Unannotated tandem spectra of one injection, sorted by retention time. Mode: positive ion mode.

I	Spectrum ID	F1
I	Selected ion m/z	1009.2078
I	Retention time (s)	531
[1007.2042,100.0]
[1009.2054,97.8]
[1006.9878,6.8]
[782.4809,5.8]
[808.4875,5.6]
[425.0081,4.0]
[226.9525,4.0]
[158.9622,3.9]
[783.4583,3.8]
[200.9594,3.7]
[707.1936,3.4]
[992.1390,3.3]
[1006.8699,3.3]
[98.0714,3.2]
$$$$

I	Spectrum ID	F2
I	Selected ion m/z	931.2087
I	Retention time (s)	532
[931.2079,100.0]
[355.0709,2.9]
[357.0648,2.8]
[299.0609,2.7]
[356.0620,2.5]
[760.4816,1.4]
[226.9505,1.3]
[223.0700,1.2]
[224.0584,1.1]
[300.0481,1.1]
[359.0326,1.1]
[164.0097,1.1]
[429.0857,1.0]
[301.0627,0.9]
$$$$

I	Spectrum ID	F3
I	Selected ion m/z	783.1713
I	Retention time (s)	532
[781.1878,100.0]
[783.1830,72.8]
[184.0728,5.8]
[645.4822,2.9]
[526.2426,1.5]
[164.0095,1.3]
[646.4884,1.2]
$$$$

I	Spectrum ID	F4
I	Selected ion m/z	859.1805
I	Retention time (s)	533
[859.1842,100.0]
[857.1863,99.1]
[226.9559,11.4]
[701.0557,11.2]
[184.0753,10.8]
[699.0623,9.5]
[700.0625,8.7]
[158.9623,8.4]
[544.2427,7.0]
[856.2116,6.1]
[857.0253,5.9]
[216.9216,4.9]
[101.0655,4.5]
[717.1062,4.4]
$$$$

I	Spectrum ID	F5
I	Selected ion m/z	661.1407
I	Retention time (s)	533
[661.1454,100.0]
[619.0969,7.3]
[620.0978,3.6]
[167.0501,2.2]
[420.9878,1.6]
[495.2531,1.5]
[169.0379,1.5]
[299.0659,1.4]
[360.0420,1.3]
[302.0552,1.3]
[621.1028,1.2]
[252.8719,1.2]
[627.3390,1.2]
[226.9492,1.2]
$$$$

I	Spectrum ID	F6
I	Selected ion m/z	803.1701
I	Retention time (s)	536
[541.1205,100.0]
[467.1011,81.1]
[359.0547,55.5]
[542.1200,49.0]
[468.1002,34.4]
[543.1203,27.2]
[469.0992,18.3]
[360.0550,15.7]
[285.0352,15.6]
[615.1395,8.8]
[361.0536,7.7]
[544.1184,7.3]
[211.0215,6.9]
[136.9983,6.4]
$$$$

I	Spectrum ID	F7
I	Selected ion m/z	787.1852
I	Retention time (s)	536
[784.1865,100.0]
[785.1857,73.3]
[783.1881,71.9]
[787.1849,10.5]
[184.0737,1.5]
$$$$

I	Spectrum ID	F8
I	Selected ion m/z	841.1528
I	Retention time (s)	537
[841.1545,100.0]
[781.1889,35.2]
[782.1896,26.0]
[783.1885,20.8]
[784.1807,9.7]
[785.1837,6.7]
[184.0717,3.4]
[786.2017,2.0]
[786.1526,1.8]
[784.0845,1.4]
[285.0282,1.2]
[707.1549,1.2]
[357.0796,1.2]
[781.0162,1.2]
$$$$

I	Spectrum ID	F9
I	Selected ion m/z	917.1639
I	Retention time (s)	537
[781.1896,100.0]
[782.1844,60.9]
[783.1894,60.1]
[784.1868,21.5]
[917.1584,18.6]
[785.1805,9.7]
[541.1251,6.0]
[359.0530,5.6]
[467.1014,5.5]
[804.1645,4.3]
[468.1015,3.7]
[782.0409,3.6]
[782.4885,2.7]
[783.0361,2.7]
$$$$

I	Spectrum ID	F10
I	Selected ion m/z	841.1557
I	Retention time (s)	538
[841.1558,100.0]
[781.1909,18.2]
[782.1856,13.8]
[783.1926,12.9]
[784.1784,4.9]
[184.0728,3.5]
[785.1978,3.2]
[707.1679,1.1]
[361.0231,1.0]
[357.0693,1.0]
[781.0214,0.9]
[167.0556,0.9]
[299.0480,0.8]
[359.0200,0.8]
$$$$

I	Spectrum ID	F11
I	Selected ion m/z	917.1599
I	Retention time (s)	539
[781.1885,100.0]
[782.1826,64.3]
[783.1868,47.9]
[917.1629,16.4]
[784.1870,16.4]
[785.1945,6.8]
[782.4714,5.7]
[467.1057,5.2]
[783.0534,4.3]
[359.0601,4.0]
[803.1919,3.7]
[805.1504,3.3]
[544.1138,3.0]
[784.0945,3.0]
$$$$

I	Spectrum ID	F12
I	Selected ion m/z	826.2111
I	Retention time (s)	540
[826.2085,100.0]
[184.0699,53.4]
[355.0292,15.9]
[359.0339,12.2]
[146.9801,11.9]
[216.9160,11.1]
[354.9002,10.1]
[350.7821,9.9]
[542.0891,9.8]
[227.9718,9.1]
[226.9584,8.8]
[541.1044,8.5]
[375.0783,7.6]
[363.0283,7.5]
$$$$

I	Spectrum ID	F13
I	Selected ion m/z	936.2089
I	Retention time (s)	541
[933.2076,100.0]
[934.2003,69.3]
[932.2061,49.0]
[936.2067,18.6]
[934.0447,3.2]
[931.2009,2.4]
[541.1169,1.8]
[781.2050,1.6]
[226.9530,1.6]
[782.1800,1.3]
[359.0416,1.1]
[767.1483,1.0]
[783.2000,1.0]
[932.8840,1.0]
$$$$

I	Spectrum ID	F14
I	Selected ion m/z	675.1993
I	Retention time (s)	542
[675.1956,100.0]
[357.0654,8.3]
[355.0685,4.5]
[299.0610,4.0]
[356.0719,3.5]
[200.9514,2.7]
[358.0617,2.5]
[301.0604,2.5]
[300.0522,2.3]
[359.0675,1.9]
[361.0336,1.8]
[286.9973,1.8]
[225.0486,1.5]
[223.0614,1.5]
$$$$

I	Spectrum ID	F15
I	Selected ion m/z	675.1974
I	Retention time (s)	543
[675.1954,100.0]
[357.0681,7.3]
[299.0620,3.6]
[356.0685,3.6]
[355.0675,3.3]
[301.0612,3.2]
[358.0661,2.3]
[285.0062,2.2]
[287.0055,1.9]
[286.0103,1.7]
[361.0252,1.6]
[239.0963,1.4]
[300.0607,1.4]
[167.0562,1.4]
$$$$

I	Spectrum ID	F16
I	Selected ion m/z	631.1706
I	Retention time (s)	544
[631.1700,100.0]
[226.9518,2.2]
[223.0607,1.7]
[225.0449,1.6]
[300.0668,1.6]
[357.0645,1.5]
[301.0552,1.4]
[287.0047,1.4]
[167.0571,1.2]
[299.0540,1.2]
[355.0701,1.1]
[302.0518,1.1]
[359.0332,1.0]
[285.0005,1.0]
$$$$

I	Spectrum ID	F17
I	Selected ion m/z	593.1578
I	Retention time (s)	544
[285.0097,100.0]
[299.0599,82.3]
[355.0709,75.0]
[239.0957,72.8]
[167.0540,58.3]
[303.0193,37.1]
[418.9984,28.8]
[356.0716,22.3]
[286.0084,20.7]
[300.0613,20.4]
[240.0949,16.5]
[268.9796,16.4]
[225.0414,15.5]
[266.9959,14.5]
$$$$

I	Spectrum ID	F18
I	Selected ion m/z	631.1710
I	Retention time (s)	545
[631.1710,100.0]
[226.9516,7.5]
[357.0627,4.6]
[300.0518,3.8]
[225.0396,3.3]
[223.0505,3.0]
[299.0612,2.8]
[216.9249,2.7]
[284.9691,2.7]
[355.0666,2.6]
[301.0578,2.5]
[158.9624,2.2]
[233.1579,1.9]
[285.0149,1.9]
$$$$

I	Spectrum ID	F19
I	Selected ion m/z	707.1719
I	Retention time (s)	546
[707.1679,100.0]
[200.9502,4.0]
[184.0740,2.3]
[359.0244,2.3]
[357.0776,2.2]
[355.0744,1.9]
[200.9144,1.7]
[361.0249,1.6]
[225.0536,1.6]
[299.0672,1.6]
[704.1437,1.5]
[239.1034,1.5]
[158.9658,1.4]
[371.1062,1.4]
$$$$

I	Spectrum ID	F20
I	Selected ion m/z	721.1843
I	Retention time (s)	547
[721.1829,100.0]
[237.0804,5.1]
[357.0643,3.0]
[355.0700,2.9]
[239.0771,2.3]
[361.0284,2.2]
[359.0241,2.1]
[299.0600,2.0]
[356.0732,1.9]
[300.0555,1.8]
[238.0765,1.7]
[360.0237,1.7]
[301.0524,1.7]
[431.0914,1.4]
$$$$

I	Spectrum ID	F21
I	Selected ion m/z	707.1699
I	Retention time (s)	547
[707.1693,100.0]
[167.0551,1.7]
[184.0705,1.6]
[301.0594,1.6]
[168.0488,1.6]
[299.0593,1.0]
[361.0220,0.9]
[170.0485,0.8]
[229.0211,0.8]
[239.0925,0.7]
[184.0421,0.7]
[458.9826,0.7]
[419.9748,0.7]
[477.9942,0.6]
$$$$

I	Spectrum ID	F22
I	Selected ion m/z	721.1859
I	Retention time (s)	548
[721.1848,100.0]
[357.0681,6.9]
[237.0750,6.8]
[719.2131,4.1]
[355.0693,4.1]
[238.0812,3.9]
[239.0817,3.5]
[360.0211,3.3]
[361.0338,3.1]
[356.0696,3.1]
[301.0576,2.8]
[299.0660,2.7]
[164.9198,2.5]
[285.0139,2.3]
$$$$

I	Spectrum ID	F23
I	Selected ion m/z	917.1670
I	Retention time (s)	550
[917.1652,100.0]
[915.1749,80.9]
[914.9918,6.1]
[781.1841,3.0]
[782.4925,1.8]
[901.0746,1.8]
[167.0555,1.6]
[226.9457,1.6]
[104.1059,1.5]
[232.9063,1.5]
[436.8647,1.5]
[233.0871,1.4]
[669.9479,1.4]
[783.1666,1.4]
$$$$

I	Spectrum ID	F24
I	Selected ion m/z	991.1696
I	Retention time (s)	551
[991.1787,100.0]
[989.2173,23.1]
[989.1448,7.1]
[987.2622,5.9]
[989.0707,5.6]
[988.2937,3.8]
[324.1131,3.2]
[211.0214,3.1]
[232.9057,3.0]
[987.2082,3.0]
[368.1276,2.9]
[226.9567,2.9]
[282.2474,2.9]
$$$$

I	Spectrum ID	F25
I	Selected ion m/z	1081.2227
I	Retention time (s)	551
[1081.2206,100.0]
[355.0754,3.5]
[239.0916,3.3]
[299.0596,3.1]
[359.0233,2.3]
[360.0201,1.8]
[259.1573,1.7]
[474.9986,1.5]
[149.0471,1.5]
[1079.2787,1.4]
[300.0622,1.4]
[1078.4359,1.3]
[219.0954,1.2]
[1079.2069,1.1]
$$$$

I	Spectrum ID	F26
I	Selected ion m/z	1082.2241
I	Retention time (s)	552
[1082.2250,100.0]
[355.0734,2.6]
[239.0976,2.3]
[167.0613,1.8]
[1080.2137,1.5]
[1078.2585,1.2]
[270.9840,1.1]
[415.0295,1.1]
[1079.2448,1.1]
[259.1650,1.0]
[303.0455,0.9]
[687.2372,0.9]
[1066.4441,0.9]
[417.0453,0.9]
$$$$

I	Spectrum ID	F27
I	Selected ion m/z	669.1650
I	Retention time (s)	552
[167.0545,100.0]
[359.0267,96.3]
[299.0625,91.1]
[239.0931,73.1]
[355.0673,72.0]
[225.0409,57.8]
[285.0062,40.9]
[356.0648,34.3]
[360.0280,31.7]
[223.0644,31.6]
[418.9987,30.2]
[300.0616,24.0]
[303.0156,18.4]
[226.0408,17.8]
$$$$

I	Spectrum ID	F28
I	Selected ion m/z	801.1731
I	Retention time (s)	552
[239.0930,100.0]
[167.0558,92.0]
[299.0587,72.3]
[359.0278,66.7]
[184.0707,54.6]
[355.0713,45.3]
[225.0406,41.5]
[418.9911,32.2]
[285.0105,30.0]
[300.0614,24.7]
[149.0444,19.7]
[240.0876,19.0]
[226.9507,15.8]
[241.0964,14.7]
$$$$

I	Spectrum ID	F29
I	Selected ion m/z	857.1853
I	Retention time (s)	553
[857.1809,100.0]
[855.2076,16.9]
[854.2038,6.2]
[225.0398,4.8]
[167.0100,3.4]
[184.0759,3.2]
[699.0696,3.2]
[767.1589,3.1]
[168.0796,3.0]
[854.7354,3.0]
[839.1429,2.8]
[338.2994,2.8]
[561.4902,2.8]
[583.7553,2.8]
$$$$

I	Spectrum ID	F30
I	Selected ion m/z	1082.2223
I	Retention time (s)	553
[1082.2267,100.0]
[1079.2695,6.7]
[1080.2395,6.5]
[1079.2278,5.7]
[1080.1959,4.3]
[226.9556,4.3]
[1079.1620,3.9]
[1080.3466,3.3]
[355.0652,2.9]
[179.9040,2.3]
[359.0247,2.2]
[1079.5604,2.1]
[902.5886,2.0]
[491.0452,2.0]
$$$$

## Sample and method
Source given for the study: animalia
MS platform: maXis
Preparation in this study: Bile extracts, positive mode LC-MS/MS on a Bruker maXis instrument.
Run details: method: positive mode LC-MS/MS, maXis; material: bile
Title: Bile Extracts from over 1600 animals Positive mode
